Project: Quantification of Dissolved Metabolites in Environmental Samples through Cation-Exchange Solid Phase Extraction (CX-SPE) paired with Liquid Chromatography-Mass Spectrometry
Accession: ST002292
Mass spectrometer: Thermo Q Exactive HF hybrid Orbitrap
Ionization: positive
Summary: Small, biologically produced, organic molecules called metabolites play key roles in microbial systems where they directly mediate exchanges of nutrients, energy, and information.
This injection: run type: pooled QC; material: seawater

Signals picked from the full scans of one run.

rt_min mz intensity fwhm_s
5.82 319.055 4.2e5 47
5.82 404.033 2.0e5 43
5.82 136.051 1.7e5 19
5.85 166.087 6.9e5 9
5.85 120.081 6.3e5 9
5.85 400.245 2.2e5 253
5.86 166.081 2.9e5 5
5.88 174.137 3.3e5 8
5.88 128.131 2.2e5 8
5.92 105.045 1.3e5 10
5.95 143.084 8.1e5 12
5.95 140.068 1.5e5 26
6.01 142.078 1.7e6 30
6.05 126.067 3.2e6 19
6.05 92.038 2.7e6 677
6.05 138.055 8.2e5 25
6.05 97.085 7.8e5 26
6.06 141.074 4.0e7 25
6.06 142.080 1.2e7 26
6.06 199.127 3.3e6 24
6.06 200.134 1.0e6 24
6.06 184.120 4.3e5 19
6.06 98.091 2.6e5 23
6.20 72.082 3.8e5 104
6.20 91.030 3.3e5 441
6.30 88.076 2.7e5 60
6.31 105.045 1.4e5 29
6.38 218.139 2.1e6 39
6.38 61.040 3.9e5 12
6.44 219.142 2.3e5 35
6.47 88.076 2.6e5 39
6.57 124.087 1.0e6 417
6.66 188.092 1.7e5 22
6.79 445.166 8.8e5 49
6.79 139.050 2.2e5 14
6.82 225.208 1.8e5 117
6.86 159.028 1.6e5 12
6.91 118.087 2.3e5 270
6.93 137.046 3.3e6 16
6.94 95.061 3.7e6 208
